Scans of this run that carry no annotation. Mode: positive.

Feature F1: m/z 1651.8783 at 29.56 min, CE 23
Product m/z & abundance \\
177.0838 & 0.68 \\
180.9022 & 0.69 \\
241.7892 & 0.77 \\
476.6595 & 0.83 \\
595.5705 & 0.83 \\
642.6518 & 0.83 \\
656.1960 & 0.80 \\
729.2029 & 1.00 \\
841.5642 & 0.93 \\

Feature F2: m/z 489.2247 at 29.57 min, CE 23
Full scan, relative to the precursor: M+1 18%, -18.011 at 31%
Product m/z & abundance \\
65.9027 & 0.07 \\
166.1544 & 0.08 \\
208.2182 & 0.07 \\
350.8365 & 0.07 \\
418.9963 & 0.09 \\
489.2242 & 1.00 \\

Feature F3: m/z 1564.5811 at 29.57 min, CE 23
Product m/z & abundance \\
168.7899 & 0.71 \\
191.2459 & 0.69 \\
216.0654 & 1.00 \\
227.3790 & 0.88 \\
379.4111 & 0.82 \\
575.8734 & 0.79 \\
1156.8495 & 0.78 \\

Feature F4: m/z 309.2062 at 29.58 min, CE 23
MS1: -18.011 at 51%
Product m/z & abundance \\
83.0704 & 0.60 \\
117.0772 & 0.56 \\
129.9091 & 0.50 \\
202.0655 & 1.00 \\
226.8995 & 0.52 \\
237.7574 & 0.57 \\

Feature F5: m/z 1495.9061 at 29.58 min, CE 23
Product m/z & abundance \\
218.9501 & 0.69 \\
377.4594 & 0.73 \\
390.3943 & 0.86 \\
433.3522 & 0.76 \\
499.4626 & 0.69 \\
525.5524 & 0.68 \\
1280.4501 & 1.00 \\

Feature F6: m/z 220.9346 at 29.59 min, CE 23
Product m/z & abundance \\
90.9766 & 1.00 \\
132.8718 & 0.26 \\
134.8749 & 0.30 \\

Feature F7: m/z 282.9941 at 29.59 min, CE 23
Product m/z & abundance \\
56.0087 & 0.89 \\
57.1084 & 0.83 \\
58.1809 & 0.90 \\
64.3998 & 0.93 \\
75.2249 & 0.97 \\
145.1244 & 0.90 \\
203.3820 & 0.88 \\
268.4275 & 1.00 \\

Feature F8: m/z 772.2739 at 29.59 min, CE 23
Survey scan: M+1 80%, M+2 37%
Product m/z & abundance \\
80.9478 & 0.86 \\
96.9478 & 0.87 \\
121.9766 & 0.70 \\
282.9104 & 0.79 \\
295.1045 & 1.00 \\
309.7755 & 0.74 \\
319.8521 & 0.86 \\

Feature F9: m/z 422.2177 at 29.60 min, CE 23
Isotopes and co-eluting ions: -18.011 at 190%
Product m/z & abundance \\
62.3711 & 0.83 \\
94.6457 & 0.97 \\
112.3774 & 1.00 \\
116.5222 & 0.87 \\
252.7050 & 0.87 \\
361.2129 & 0.76 \\

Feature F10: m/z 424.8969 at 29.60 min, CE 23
Product m/z & abundance \\
101.0266 & 1.00 \\
165.9037 & 0.89 \\
196.0649 & 0.85 \\
205.0338 & 0.98 \\
371.0013 & 0.87 \\
392.6670 & 0.85 \\

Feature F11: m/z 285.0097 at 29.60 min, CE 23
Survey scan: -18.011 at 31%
Product m/z & abundance \\
50.0916 & 0.80 \\
52.6574 & 1.00 \\
60.4546 & 0.80 \\
81.4881 & 0.81 \\
85.3033 & 0.77 \\
160.2151 & 0.87 \\

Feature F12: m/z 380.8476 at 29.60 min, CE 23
Product m/z & abundance \\
87.0332 & 0.84 \\
123.0169 & 0.74 \\
230.2738 & 0.90 \\
255.9729 & 0.79 \\
312.8590 & 1.00 \\

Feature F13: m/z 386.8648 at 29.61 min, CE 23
Product m/z & abundance \\
52.8231 & 0.83 \\
60.4701 & 1.00 \\
74.4044 & 0.81 \\
77.5296 & 0.92 \\
82.6771 & 0.75 \\
118.0832 & 1.00 \\
173.2389 & 0.87 \\
209.1326 & 0.81 \\
213.0950 & 0.85 \\

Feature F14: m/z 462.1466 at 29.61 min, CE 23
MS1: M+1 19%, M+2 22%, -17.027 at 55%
Product m/z & abundance \\
57.0229 & 1.00 \\
117.8635 & 0.92 \\
120.1300 & 0.83 \\
126.0727 & 0.83 \\
126.8878 & 0.92 \\
249.0094 & 0.91 \\
256.2600 & 0.94 \\
257.0323 & 0.90 \\
301.0239 & 0.87 \\
455.3507 & 0.94 \\

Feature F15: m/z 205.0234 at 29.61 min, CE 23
Product m/z & abundance \\
47.9494 & 0.12 \\
88.9782 & 0.12 \\
92.1158 & 0.12 \\
108.8661 & 0.13 \\
120.0451 & 0.12 \\
143.0106 & 0.12 \\
161.8929 & 0.12 \\
205.0232 & 1.00 \\

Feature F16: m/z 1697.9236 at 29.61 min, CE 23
Product m/z & abundance \\
336.7352 & 0.77 \\
340.2306 & 0.76 \\
455.6656 & 0.81 \\
502.9515 & 0.77 \\
512.7347 & 0.71 \\
558.6435 & 0.83 \\
790.4690 & 0.78 \\
951.2801 & 0.89 \\
1244.0969 & 0.91 \\
1297.3192 & 1.00 \\

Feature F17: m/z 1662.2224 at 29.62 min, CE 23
Product m/z & abundance \\
160.2460 & 0.84 \\
165.4969 & 0.89 \\
200.4843 & 0.75 \\
245.8929 & 0.87 \\
414.6226 & 0.90 \\
777.2837 & 0.83 \\
910.6337 & 0.81 \\
1227.8434 & 0.89 \\
1296.2214 & 0.92 \\
1314.2843 & 1.00 \\

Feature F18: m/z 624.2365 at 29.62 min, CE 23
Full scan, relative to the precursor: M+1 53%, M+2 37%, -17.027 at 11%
Product m/z & abundance \\
85.0110 & 0.96 \\
156.8093 & 0.91 \\
215.7511 & 0.86 \\
261.9817 & 0.93 \\
431.8935 & 0.97 \\
530.2914 & 1.00 \\

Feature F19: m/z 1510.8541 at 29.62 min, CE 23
Product m/z & abundance \\
272.6133 & 0.84 \\
427.6405 & 0.86 \\
433.0533 & 0.86 \\
519.4931 & 0.84 \\
763.9272 & 1.00 \\

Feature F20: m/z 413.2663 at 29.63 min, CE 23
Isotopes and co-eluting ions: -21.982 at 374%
Product m/z & abundance \\
90.9117 & 0.17 \\
101.9067 & 0.18 \\
256.8955 & 0.19 \\
413.2652 & 1.00 \\

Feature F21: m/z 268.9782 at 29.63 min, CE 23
Product m/z & abundance \\
77.8852 & 0.89 \\
85.0414 & 0.93 \\
93.8669 & 0.87 \\
108.9803 & 0.98 \\
152.1316 & 0.95 \\
186.0231 & 1.00 \\
221.8410 & 0.96 \\

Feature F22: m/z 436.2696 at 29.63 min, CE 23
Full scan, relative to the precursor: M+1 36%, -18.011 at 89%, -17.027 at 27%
Product m/z & abundance \\
110.0323 & 0.90 \\
203.0657 & 0.97 \\
271.1328 & 0.99 \\
280.1146 & 1.00 \\
317.2943 & 0.99 \\

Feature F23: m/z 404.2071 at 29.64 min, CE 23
Product m/z & abundance \\
68.9504 & 0.83 \\
75.0720 & 0.82 \\
97.9042 & 0.86 \\
248.8779 & 1.00 \\
391.7313 & 0.94 \\

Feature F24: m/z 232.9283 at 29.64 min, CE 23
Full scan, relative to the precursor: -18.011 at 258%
Product m/z & abundance \\
55.9277 & 0.77 \\
58.9857 & 0.80 \\
105.0076 & 0.67 \\
154.1591 & 0.92 \\
187.9280 & 0.89 \\
196.0895 & 1.00 \\

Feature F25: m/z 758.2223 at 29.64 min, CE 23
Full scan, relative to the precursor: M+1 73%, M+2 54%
Product m/z & abundance \\
149.0451 & 0.13 \\
221.0846 & 0.16 \\
239.0954 & 0.17 \\
281.0508 & 0.31 \\
299.0616 & 1.00 \\
355.0705 & 0.44 \\
359.0285 & 0.28 \\
415.0362 & 0.41 \\
429.0885 & 0.60 \\
503.1073 & 0.54 \\

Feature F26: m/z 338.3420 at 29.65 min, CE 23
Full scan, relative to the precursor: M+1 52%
Product m/z & abundance \\
50.0500 & 0.30 \\
54.0244 & 0.36 \\
55.0071 & 0.31 \\
102.1127 & 0.34 \\
274.0775 & 0.34 \\
338.3418 & 1.00 \\

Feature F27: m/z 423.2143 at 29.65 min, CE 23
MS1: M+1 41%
Product m/z & abundance \\
52.7604 & 0.09 \\
73.0868 & 0.09 \\
80.8017 & 0.08 \\
85.1414 & 0.09 \\
94.7259 & 0.08 \\
99.5221 & 0.08 \\
156.2300 & 0.07 \\
177.8975 & 0.08 \\
423.2140 & 1.00 \\

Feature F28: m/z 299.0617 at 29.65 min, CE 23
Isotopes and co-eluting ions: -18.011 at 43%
Product m/z & abundance \\
86.0748 & 0.70 \\
87.9621 & 0.70 \\
299.0617 & 1.00 \\

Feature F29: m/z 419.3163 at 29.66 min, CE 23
Product m/z & abundance \\
67.0070 & 0.52 \\
74.0004 & 0.60 \\
75.8859 & 0.55 \\
96.9648 & 0.62 \\
126.0683 & 0.50 \\
197.0480 & 0.55 \\
202.0888 & 1.00 \\
215.2550 & 0.60 \\
279.9399 & 0.52 \\
332.7356 & 0.50 \\

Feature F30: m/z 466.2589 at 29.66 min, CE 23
Product m/z & abundance \\
65.0630 & 0.79 \\
84.0048 & 0.71 \\
86.0977 & 0.78 \\
98.0275 & 0.73 \\
104.1220 & 0.92 \\
104.9543 & 0.69 \\
114.9963 & 0.77 \\
216.8752 & 1.00 \\
409.3982 & 0.93 \\
426.5156 & 0.84 \\

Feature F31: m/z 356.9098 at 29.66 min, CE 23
Product m/z & abundance \\
73.0468 & 0.41 \\
91.0573 & 0.51 \\
105.0244 & 0.25 \\
142.0295 & 0.31 \\
189.9624 & 0.32 \\
287.0065 & 1.00 \\

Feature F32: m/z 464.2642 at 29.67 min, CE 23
Product m/z & abundance \\
82.9430 & 0.99 \\
85.0075 & 0.91 \\
147.1639 & 0.90 \\
194.9749 & 0.87 \\
198.9665 & 0.94 \\
243.1565 & 0.89 \\
246.8444 & 0.96 \\
269.0176 & 0.91 \\
411.4954 & 1.00 \\

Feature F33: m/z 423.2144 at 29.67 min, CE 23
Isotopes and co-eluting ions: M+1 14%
Product m/z & abundance \\
50.0281 & 0.67 \\
110.9108 & 0.61 \\
182.1042 & 0.71 \\
186.8886 & 0.66 \\
202.0656 & 1.00 \\

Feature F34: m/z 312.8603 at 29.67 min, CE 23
Product m/z & abundance \\
67.9815 & 0.30 \\
79.0234 & 0.34 \\
92.1141 & 0.33 \\
113.9152 & 0.33 \\
182.9025 & 1.00 \\
233.2131 & 0.33 \\
285.1034 & 0.34 \\
293.3166 & 0.32 \\
299.0602 & 0.29 \\
312.8596 & 0.42 \\

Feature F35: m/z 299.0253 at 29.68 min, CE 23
Product m/z & abundance \\
64.0109 & 0.88 \\
164.1962 & 0.81 \\
182.8071 & 0.83 \\
201.0681 & 0.93 \\
202.9817 & 0.90 \\
225.1269 & 0.86 \\
230.0856 & 1.00 \\
232.2321 & 0.78 \\

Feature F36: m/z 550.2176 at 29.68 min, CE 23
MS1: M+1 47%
Product m/z & abundance \\
70.0412 & 0.91 \\
75.9127 & 0.90 \\
142.0754 & 0.95 \\
403.0815 & 0.94 \\
540.3888 & 1.00 \\

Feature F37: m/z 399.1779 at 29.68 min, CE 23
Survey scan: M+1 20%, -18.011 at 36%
Product m/z & abundance \\
74.0995 & 0.03 \\
107.9291 & 0.03 \\
125.8315 & 0.02 \\
135.8827 & 0.02 \\
141.8181 & 0.03 \\
267.8395 & 0.03 \\
342.8667 & 0.03 \\
353.2269 & 0.03 \\
399.1777 & 1.00 \\

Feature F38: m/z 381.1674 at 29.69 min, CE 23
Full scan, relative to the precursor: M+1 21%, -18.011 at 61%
Product m/z & abundance \\
56.9375 & 0.06 \\
93.0155 & 0.07 \\
104.1268 & 0.06 \\
144.1866 & 0.07 \\
155.9260 & 0.07 \\
192.8277 & 0.08 \\
288.2817 & 0.07 \\
312.8612 & 0.12 \\
362.2506 & 0.08 \\
381.1673 & 1.00 \\

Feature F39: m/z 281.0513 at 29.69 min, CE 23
Product m/z & abundance \\
53.0706 & 0.36 \\
139.0610 & 0.35 \\
281.0518 & 1.00 \\

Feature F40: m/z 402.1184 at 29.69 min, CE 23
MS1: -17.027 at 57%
Product m/z & abundance \\
50.3585 & 0.95 \\
64.3101 & 1.00 \\
69.3808 & 0.96 \\
111.6701 & 0.98 \\
114.3148 & 0.88 \\
215.3449 & 1.00 \\
236.0300 & 0.94 \\
253.6924 & 0.92 \\

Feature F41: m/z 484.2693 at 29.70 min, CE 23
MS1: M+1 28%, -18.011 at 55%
Product m/z & abundance \\
64.9977 & 0.56 \\
86.8875 & 0.54 \\
202.0656 & 1.00 \\
205.0517 & 0.64 \\

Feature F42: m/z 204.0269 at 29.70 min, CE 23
Product m/z & abundance \\
63.0551 & 0.11 \\
80.0327 & 0.14 \\
204.0268 & 1.00 \\

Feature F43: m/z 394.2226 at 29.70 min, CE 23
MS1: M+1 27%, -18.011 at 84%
Product m/z & abundance \\
65.9811 & 0.68 \\
70.9466 & 0.66 \\
144.9133 & 0.71 \\
180.1884 & 0.58 \\
192.0646 & 0.62 \\
202.0655 & 1.00 \\

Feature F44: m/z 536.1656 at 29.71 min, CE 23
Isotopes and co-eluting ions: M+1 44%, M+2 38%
Product m/z & abundance \\
102.9315 & 0.30 \\
148.1380 & 0.29 \\
170.7905 & 0.25 \\
202.0656 & 0.38 \\
281.0511 & 0.39 \\
282.0988 & 0.27 \\
299.0614 & 1.00 \\
324.2709 & 0.24 \\
415.0359 & 0.31 \\
503.1071 & 0.34 \\

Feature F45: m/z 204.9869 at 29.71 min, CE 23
Product m/z & abundance \\
202.2204 & 0.11 \\
204.9865 & 1.00 \\

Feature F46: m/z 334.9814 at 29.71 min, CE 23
Product m/z & abundance \\
61.8961 & 0.94 \\
88.9782 & 0.83 \\
101.9172 & 0.74 \\
118.9970 & 0.76 \\
172.0934 & 0.81 \\
205.0236 & 1.00 \\
244.9946 & 0.76 \\
259.2517 & 0.77 \\
310.9830 & 0.81 \\

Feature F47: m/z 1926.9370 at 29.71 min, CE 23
Product m/z & abundance \\
163.1940 & 0.76 \\
202.1250 & 0.78 \\
232.1918 & 0.66 \\
371.4955 & 0.76 \\
522.4499 & 0.80 \\
902.1091 & 1.00 \\
1235.7996 & 0.84 \\

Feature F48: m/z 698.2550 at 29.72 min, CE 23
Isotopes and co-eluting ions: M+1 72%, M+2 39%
Product m/z & abundance \\
122.1113 & 0.47 \\
188.1906 & 0.46 \\
221.0847 & 0.80 \\
234.2851 & 0.50 \\
239.0953 & 1.00 \\
295.1032 & 0.89 \\
299.0622 & 0.54 \\
315.3495 & 0.57 \\
320.7324 & 0.43 \\
369.1205 & 0.77 \\

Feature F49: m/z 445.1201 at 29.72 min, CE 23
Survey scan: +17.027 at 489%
Product m/z & abundance \\
64.3783 & 0.44 \\
89.3919 & 0.40 \\
92.3964 & 0.43 \\
120.7585 & 0.44 \\
202.7698 & 0.46 \\
218.6438 & 0.46 \\
359.0286 & 1.00 \\

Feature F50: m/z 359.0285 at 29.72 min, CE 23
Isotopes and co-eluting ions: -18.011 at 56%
Product m/z & abundance \\
100.0854 & 0.51 \\
112.9843 & 0.54 \\
164.0087 & 0.64 \\
202.0888 & 1.00 \\
298.2701 & 0.55 \\

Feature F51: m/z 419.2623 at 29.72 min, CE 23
Product m/z & abundance \\
108.0073 & 1.00 \\
158.2022 & 0.97 \\
176.1315 & 0.92 \\
293.3434 & 0.86 \\
294.2243 & 0.97 \\
305.9863 & 0.98 \\

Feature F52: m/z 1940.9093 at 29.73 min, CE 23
Product m/z & abundance \\
153.9030 & 0.81 \\
179.0912 & 0.83 \\
246.0959 & 0.88 \\
251.0367 & 0.87 \\
378.5496 & 0.95 \\
380.9596 & 0.89 \\
882.2918 & 0.90 \\
968.4790 & 0.96 \\
1015.6041 & 0.97 \\
1132.3197 & 1.00 \\

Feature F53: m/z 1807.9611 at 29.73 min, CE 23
Product m/z & abundance \\
187.9218 & 0.77 \\
432.9865 & 0.88 \\
998.3820 & 0.99 \\
1367.5509 & 1.00 \\

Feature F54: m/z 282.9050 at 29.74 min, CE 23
Product m/z & abundance \\
51.9690 & 0.85 \\
88.9782 & 0.82 \\
94.0802 & 1.00 \\
113.1140 & 0.76 \\
161.1509 & 0.76 \\
234.8803 & 0.81 \\

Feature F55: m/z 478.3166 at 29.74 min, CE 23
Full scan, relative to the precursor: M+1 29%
Product m/z & abundance \\
258.0031 & 1.00 \\
261.0662 & 0.93 \\
312.1862 & 0.97 \\
314.0645 & 0.97 \\
398.7054 & 0.91 \\

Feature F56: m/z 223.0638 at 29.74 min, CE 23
Product m/z & abundance \\
61.0800 & 0.13 \\
118.9736 & 0.14 \\
173.7900 & 0.14 \\
223.0636 & 1.00 \\

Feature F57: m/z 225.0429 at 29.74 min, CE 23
Product m/z & abundance \\
55.0279 & 0.33 \\
83.9102 & 0.35 \\
99.1377 & 0.35 \\
225.0425 & 1.00 \\

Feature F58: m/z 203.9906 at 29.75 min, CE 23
Product m/z & abundance \\
62.9580 & 0.18 \\
88.9778 & 0.26 \\
203.9904 & 1.00 \\

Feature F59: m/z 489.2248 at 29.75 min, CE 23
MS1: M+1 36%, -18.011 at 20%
Product m/z & abundance \\
133.0828 & 0.07 \\
246.2728 & 0.08 \\
263.8352 & 0.08 \\
288.2613 & 0.07 \\
405.9091 & 0.07 \\
439.1165 & 0.07 \\
439.1547 & 0.07 \\
448.3590 & 0.07 \\
457.8405 & 0.06 \\
489.2256 & 1.00 \\

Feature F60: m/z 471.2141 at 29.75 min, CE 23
Product m/z & abundance \\
80.9482 & 0.19 \\
111.8437 & 0.15 \\
197.1927 & 0.21 \\
304.2110 & 0.18 \\
319.6696 & 0.19 \\
373.8895 & 0.16 \\
471.2130 & 1.00 \\

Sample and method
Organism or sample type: Homo sapiens
Instrument: Thermo Orbitrap Exploris 240
Preparation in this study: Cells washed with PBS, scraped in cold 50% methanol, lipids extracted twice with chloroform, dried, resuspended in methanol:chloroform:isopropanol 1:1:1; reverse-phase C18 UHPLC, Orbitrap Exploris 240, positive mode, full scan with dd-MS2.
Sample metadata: treatment: HCMV infection (TB40/E-GFP); material: cultured fibroblast cells; strain: HFF-hTERT fibroblasts; time: 72 hours post infection; sample source: Primary human fibroblast cells (HFF)
Title: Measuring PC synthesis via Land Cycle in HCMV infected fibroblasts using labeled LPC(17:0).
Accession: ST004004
